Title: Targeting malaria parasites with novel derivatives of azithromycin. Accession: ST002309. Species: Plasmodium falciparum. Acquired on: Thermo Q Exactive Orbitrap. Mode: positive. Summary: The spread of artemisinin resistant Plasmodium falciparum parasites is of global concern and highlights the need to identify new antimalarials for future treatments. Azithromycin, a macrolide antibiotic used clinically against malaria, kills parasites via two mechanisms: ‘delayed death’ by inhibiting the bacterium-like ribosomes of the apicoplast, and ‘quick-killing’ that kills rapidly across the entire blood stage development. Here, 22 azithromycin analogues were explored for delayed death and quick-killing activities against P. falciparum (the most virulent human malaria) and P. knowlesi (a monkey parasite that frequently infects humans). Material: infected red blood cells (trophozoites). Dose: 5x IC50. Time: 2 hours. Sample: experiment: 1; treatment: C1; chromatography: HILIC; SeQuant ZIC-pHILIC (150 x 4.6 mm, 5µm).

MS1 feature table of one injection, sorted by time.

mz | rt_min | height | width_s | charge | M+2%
332.258 | 18.36 | 2.6e4 | 8 | - | -
174.886 | 18.38 | 3.1e4 | 8 | - | -
130.966 | 18.38 | 2.9e4 | 5 | - | -
188.116 | 18.39 | 1.3e5 | 14 | 2 | -
375.224 | 18.39 | 5.2e4 | 12 | - | -
294.835 | 18.39 | 3.8e4 | 10 | - | -
300.706 | 18.39 | 2.7e4 | 7 | - | -
180.894 | 18.41 | 4.1e4 | 22 | - | -
351.751 | 18.41 | 3.7e4 | 5 | - | -
147.065 | 18.41 | 2.5e4 | 12 | - | -
158.912 | 18.43 | 9.1e4 | 39 | - | -
114.091 | 18.43 | 4.3e4 | 53 | - | -
383.217 | 18.46 | 4.3e4 | 90 | - | -
738.623 | 18.46 | 2.8e4 | 6 | - | -
321.700 | 18.48 | 2.1e5 | 31 | - | -
616.744 | 18.48 | 2.5e4 | 10 | - | -
294.206 | 18.49 | 5.2e4 | 25 | - | -
340.191 | 18.49 | 4.2e4 | 7 | - | -
227.139 | 18.49 | 3.2e4 | 6 | - | -
262.897 | 18.49 | 3.1e4 | 19 | - | -
128.143 | 18.49 | 2.7e4 | 31 | - | -
212.062 | 18.49 | 2.6e4 | 7 | - | -
183.065 | 18.51 | 6.5e4 | 127 | - | -
312.217 | 18.51 | 5.1e4 | 54 | - | -
221.117 | 18.51 | 4.1e4 | 26 | - | -
236.181 | 18.51 | 3.1e4 | 10 | - | -
278.860 | 18.53 | 7.0e4 | 35 | - | -
340.294 | 18.53 | 4.9e4 | 9 | - | -
151.032 | 18.53 | 3.0e4 | 10 | - | -
322.201 | 18.54 | 7.8e4 | 24 | - | -
148.060 | 18.54 | 6.0e4 | 68 | - | -
642.392 | 18.54 | 5.7e4 | 34 | 1 | -
453.396 | 18.54 | 4.3e4 | 6 | - | -
326.280 | 18.54 | 2.9e4 | 11 | - | -
176.961 | 18.58 | 1.5e5 | 33 | - | -
331.755 | 18.58 | 1.1e5 | 143 | - | -
212.078 | 18.58 | 5.4e4 | 20 | - | -
133.061 | 18.58 | 3.5e4 | 4 | - | -
340.726 | 18.58 | 3.2e4 | 9 | - | -
293.098 | 18.58 | 2.9e4 | 21 | - | -
682.518 | 18.58 | 2.9e4 | 46 | - | -
340.424 | 18.58 | 2.7e4 | 17 | - | -
273.906 | 18.59 | 3.1e4 | 29 | - | -
310.086 | 18.63 | 2.7e4 | 11 | - | -
173.081 | 18.64 | 3.7e4 | 47 | - | -
378.057 | 18.66 | 3.7e4 | 11 | - | -
203.107 | 18.66 | 3.5e4 | 11 | - | -
212.068 | 18.66 | 2.5e4 | 9 | - | -
356.076 | 18.68 | 7.2e4 | 14 | - | -
162.076 | 18.68 | 3.5e4 | 44 | - | -
235.950 | 18.68 | 3.2e4 | 26 | - | -
628.066 | 18.68 | 3.0e4 | 15 | - | -
154.097 | 18.68 | 2.6e4 | 21 | - | -
606.084 | 18.69 | 8.4e4 | 14 | - | -
184.073 | 18.69 | 5.7e4 | 61 | - | -
190.086 | 18.71 | 3.0e4 | 8 | - | -
248.022 | 18.74 | 3.7e4 | 16 | - | -
116.011 | 18.76 | 6.6e4 | 29 | - | -
130.050 | 18.76 | 5.9e4 | 85 | - | -
398.811 | 18.76 | 3.8e4 | 18 | - | -
284.222 | 18.76 | 3.2e4 | 13 | - | -
215.129 | 18.76 | 2.6e4 | 14 | - | -
377.881 | 18.76 | 2.6e4 | 13 | - | -
133.028 | 18.78 | 4.8e4 | 21 | - | -
240.905 | 18.78 | 3.5e4 | 16 | - | -
193.988 | 18.78 | 3.5e4 | 14 | - | -
215.094 | 18.78 | 2.7e4 | 17 | - | -
142.939 | 18.79 | 1.7e5 | 128 | - | -
257.932 | 18.79 | 9.4e4 | 33 | - | -
137.983 | 18.79 | 7.6e4 | 37 | - | -
252.977 | 18.79 | 7.3e4 | 26 | - | -
205.086 | 18.83 | 3.4e4 | 8 | - | -
453.428 | 18.83 | 2.9e4 | 11 | - | -
600.768 | 18.83 | 2.6e4 | 3 | - | -
212.112 | 18.84 | 8.6e4 | 38 | - | -
462.350 | 18.84 | 3.6e4 | 9 | - | -
382.838 | 18.84 | 3.6e4 | 15 | - | -
262.886 | 18.86 | 1.2e5 | 35 | - | -
453.396 | 18.86 | 3.9e4 | 16 | - | -
212.056 | 18.86 | 2.9e4 | 11 | - | -
227.131 | 18.86 | 2.9e4 | 7 | - | -
340.327 | 18.88 | 5.4e4 | 21 | 2 | -
340.179 | 18.88 | 4.2e4 | 21 | - | -
453.448 | 18.88 | 3.6e4 | 21 | - | -
227.213 | 18.88 | 3.6e4 | 10 | - | -
332.258 | 18.90 | 3.7e4 | 4 | - | -
453.239 | 18.90 | 2.8e4 | 8 | - | -
152.057 | 18.96 | 4.2e4 | 66 | - | -
272.233 | 18.96 | 3.6e4 | 8 | - | -
616.741 | 18.96 | 3.2e4 | 8 | - | -
374.233 | 18.96 | 3.2e4 | 3 | - | -
453.258 | 18.96 | 3.0e4 | 15 | - | -
600.778 | 18.96 | 2.6e4 | 17 | - | -
227.145 | 18.96 | 2.5e4 | 14 | - | -
206.152 | 18.98 | 1.6e5 | 24 | - | -
258.110 | 19.00 | 3.2e4 | 44 | - | -
227.131 | 19.00 | 2.7e4 | 8 | - | -
229.182 | 19.03 | 8.4e4 | 355 | - | -
164.920 | 19.03 | 6.8e4 | 173 | - | -
206.653 | 19.05 | 4.9e4 | 17 | - | -
120.966 | 19.06 | 9.1e4 | 109 | - | -
227.194 | 19.06 | 2.6e4 | 24 | - | -
120.065 | 19.06 | 2.5e4 | 5 | - | -
277.730 | 19.08 | 2.8e4 | 8 | - | -
327.682 | 19.10 | 5.8e4 | 27 | - | -
373.729 | 19.10 | 4.5e4 | 24 | - | -
116.070 | 19.10 | 2.6e4 | 8 | - | -
226.180 | 19.11 | 5.3e4 | 88 | - | -
240.915 | 19.11 | 4.6e4 | 33 | - | -
338.893 | 19.11 | 3.0e4 | 21 | - | -
340.096 | 19.11 | 2.6e4 | 12 | - | -
199.169 | 19.13 | 4.2e4 | 29 | - | -
340.315 | 19.15 | 4.5e4 | 128 | - | -
172.097 | 19.15 | 3.2e4 | 7 | - | -
268.104 | 19.15 | 2.5e4 | 21 | - | -
435.334 | 19.16 | 2.7e4 | 11 | - | -
218.943 | 19.16 | 2.5e4 | 16 | - | -
424.102 | 19.18 | 9.0e4 | 12 | 1 | -
328.075 | 19.18 | 3.7e4 | 9 | - | -
306.093 | 19.20 | 4.8e4 | 13 | - | -
412.795 | 19.20 | 2.8e4 | 20 | - | -
231.185 | 19.22 | 3.0e4 | 8 | - | -
156.102 | 19.22 | 3.0e4 | 12 | - | -
177.055 | 19.22 | 2.9e4 | 19 | - | -
174.112 | 19.22 | 2.6e4 | 8 | - | -
258.110 | 19.23 | 3.1e4 | 14 | - | -
211.108 | 19.23 | 2.9e4 | 6 | - | -
398.324 | 19.27 | 3.1e4 | 3 | - | -
257.152 | 19.30 | 3.9e4 | 7 | - | -
215.016 | 19.30 | 2.7e4 | 9 | - | -
293.189 | 19.32 | 3.0e4 | 14 | - | -
453.396 | 19.33 | 3.8e4 | 22 | - | -
306.075 | 19.35 | 3.2e4 | 9 | - | -
118.050 | 19.35 | 2.7e4 | 9 | - | -
327.008 | 19.38 | 3.4e4 | 26 | - | -
180.904 | 19.40 | 3.0e4 | 18 | - | -
227.194 | 19.40 | 2.6e4 | 7 | - | -
145.142 | 19.42 | 2.7e4 | 8 | - | -
340.093 | 19.43 | 2.6e4 | 14 | - | -
217.180 | 19.45 | 3.0e4 | 10 | - | -
262.897 | 19.47 | 5.2e4 | 53 | - | -
110.071 | 19.47 | 2.7e4 | 4 | - | -
227.131 | 19.47 | 2.6e4 | 13 | - | -
198.943 | 19.48 | 5.3e4 | 121 | - | -
340.204 | 19.48 | 5.1e4 | 94 | - | -
212.112 | 19.50 | 5.1e4 | 5 | - | -
302.899 | 19.50 | 4.0e4 | 20 | - | -
462.350 | 19.50 | 3.9e4 | 10 | - | -
167.053 | 19.50 | 2.7e4 | 16 | - | -
529.983 | 19.52 | 3.6e4 | 17 | - | -
340.191 | 19.54 | 7.0e4 | 23 | - | -
227.138 | 19.54 | 4.2e4 | 19 | - | -
330.073 | 19.54 | 3.7e4 | 47 | - | -
332.053 | 19.57 | 2.5e4 | 6 | - | -
227.156 | 19.60 | 3.9e4 | 172 | - | -
277.731 | 19.60 | 3.5e4 | 10 | - | -
284.879 | 19.60 | 3.0e4 | 9 | - | -
205.086 | 19.60 | 2.9e4 | 21 | - | -
239.128 | 19.64 | 7.9e4 | 97 | - | -
165.055 | 19.64 | 6.1e4 | 28 | - | -
336.129 | 19.64 | 5.8e4 | 21 | - | -
556.224 | 19.64 | 5.1e4 | 19 | - | -
221.117 | 19.64 | 3.3e4 | 35 | - | -
186.124 | 19.64 | 3.2e4 | 12 | - | -
701.493 | 19.64 | 2.8e4 | 8 | - | -
453.429 | 19.64 | 2.6e4 | 8 | - | -
1111.940 | 19.64 | 2.5e4 | 11 | - | -
302.565 | 19.65 | 5.1e4 | 8 | - | -
234.077 | 19.67 | 1.2e5 | 145 | - | -
213.178 | 19.67 | 3.3e4 | 5 | - | -
158.922 | 19.67 | 2.8e4 | 8 | - | -
308.568 | 19.69 | 3.5e4 | 15 | - | -
404.838 | 19.69 | 3.2e4 | 6 | - | -
1111.441 | 19.72 | 7.1e4 | 21 | 1 | -
132.121 | 19.72 | 5.0e4 | 23 | - | -
172.133 | 19.72 | 3.6e4 | 8 | - | -
891.342 | 19.72 | 3.3e4 | 16 | 1 | -
132.102 | 19.72 | 3.0e4 | 8 | - | -
340.430 | 19.72 | 2.8e4 | 7 | - | -
235.118 | 19.72 | 2.6e4 | 5 | - | -
294.206 | 19.74 | 5.2e4 | 66 | - | -
382.859 | 19.74 | 3.4e4 | 18 | - | -
262.909 | 19.75 | 6.3e4 | 73 | - | -
116.107 | 19.75 | 2.9e4 | 6 | - | -
300.204 | 19.77 | 6.3e4 | 65 | - | -
456.352 | 19.79 | 5.6e4 | 77 | - | -
284.172 | 19.79 | 3.2e4 | 19 | - | -
250.188 | 19.79 | 3.0e4 | 19 | - | -
398.822 | 19.79 | 2.8e4 | 15 | - | -
526.373 | 19.79 | 2.7e4 | 8 | - | -
833.832 | 19.80 | 3.6e4 | 22 | 2 | -
453.258 | 19.80 | 2.9e4 | 20 | - | -
340.225 | 19.86 | 9.5e4 | 363 | - | -
453.292 | 19.86 | 5.3e4 | 139 | - | -
106.086 | 19.87 | 1.1e5 | 37 | - | -
342.265 | 19.87 | 4.6e4 | 16 | - | -
213.178 | 19.87 | 3.0e4 | 7 | - | -
333.146 | 19.87 | 2.8e4 | 10 | - | -
100.039 | 19.87 | 2.8e4 | 6 | - | -
340.096 | 19.89 | 2.9e4 | 12 | - | -
